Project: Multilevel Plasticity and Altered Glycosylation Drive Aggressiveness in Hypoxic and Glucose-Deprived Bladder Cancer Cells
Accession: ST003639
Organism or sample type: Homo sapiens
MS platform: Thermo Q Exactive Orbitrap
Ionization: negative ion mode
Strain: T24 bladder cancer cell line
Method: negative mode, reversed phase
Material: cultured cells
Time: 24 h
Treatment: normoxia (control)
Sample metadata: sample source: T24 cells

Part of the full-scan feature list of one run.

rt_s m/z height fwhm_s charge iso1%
1025 178.9856 2.0e5 34 - -
1025 150.9719 1.7e5 13 - -
1025 207.9144 1.3e5 12 - -
1025 174.9428 1.2e5 16 - -
1025 96.9538 1.0e5 15 - -
1025 190.9138 8.3e4 7 - -
1025 146.9280 8.1e4 9 - -
1025 424.8189 7.5e4 9 - -
1025 482.8124 5.7e4 16 - -
1025 169.0866 5.7e4 45 - -
1027 288.8074 5.9e4 15 - -
1028 154.9469 6.6e4 20 - -
1028 203.8588 5.3e4 13 - -
1029 174.9675 8.4e4 9 - -
1029 207.9459 6.1e4 11 - -
1029 194.9277 5.7e4 29 - -
1031 150.9918 1.1e5 20 - -
1031 324.8801 6.4e4 21 - -
1031 305.9106 6.1e4 29 - -
1031 397.8569 5.5e4 12 - -
1032 302.8207 6.2e4 15 - -
1033 280.8798 5.8e4 46 - -
1033 190.9354 5.4e4 9 - -
1035 145.0501 5.5e4 31 - -
1036 178.9123 1.1e5 24 - -
1036 379.8218 5.9e4 28 - -
1036 583.7465 5.7e4 29 - -
1037 242.8766 6.1e4 13 - -
1037 484.7629 5.5e4 17 - -
1040 336.8936 5.8e4 16 - -
1040 186.8645 5.6e4 29 - -
1040 129.0186 5.6e4 9 - -
1041 309.8692 7.7e4 12 - -
1041 275.9180 6.2e4 19 - -
1041 158.9346 5.6e4 9 - -
1043 288.8074 7.2e4 25 - -
1043 454.8054 5.9e4 12 - -
1044 176.9619 7.6e4 20 - -
1044 310.8720 6.0e4 9 - -
1044 424.8193 5.7e4 15 - -
1044 231.8544 5.1e4 8 - -
1044 454.8207 4.6e4 11 - -
1047 179.0024 1.3e5 21 - -
1047 391.7911 6.3e4 17 - -
1047 296.8407 6.2e4 33 - -
1047 244.9143 5.9e4 21 - -
1048 207.9228 6.8e4 9 - -
1049 135.9013 5.2e4 11 - -
1051 308.8995 5.9e4 17 - -
1051 269.8334 5.7e4 23 - -
1051 318.7995 5.4e4 15 - -
1051 197.9639 5.1e4 16 - -
1052 178.9122 1.1e5 11 - -
1052 252.9040 5.0e4 8 - -
1053 482.8128 5.5e4 23 - -
1053 165.9023 5.5e4 21 - -
1055 358.8108 6.5e4 13 - -
1055 121.9060 6.2e4 19 - -
1055 242.9084 6.1e4 24 - -
1055 264.9148 5.2e4 8 - -
1056 208.0981 6.9e4 40 - -
1056 174.9637 6.3e4 75 - -
1056 414.7565 4.7e4 8 - -
1057 233.8801 6.2e4 34 - -
1057 397.8568 5.6e4 21 - -
1059 408.7913 6.7e4 50 - -
1059 155.0264 6.1e4 12 - -
1059 145.0501 6.1e4 29 - -
1059 275.9182 5.9e4 11 - -
1060 405.8654 7.0e4 87 - -
1061 424.8193 6.5e4 11 - -
1063 357.8080 5.1e4 12 - -
1064 208.9612 5.6e4 15 - -
1065 161.9327 5.8e4 12 - -
1065 118.9655 5.6e4 44 - -
1065 165.0405 5.6e4 9 - -
1070 322.8917 4.8e4 9 - -
1072 207.9413 5.7e4 15 - -
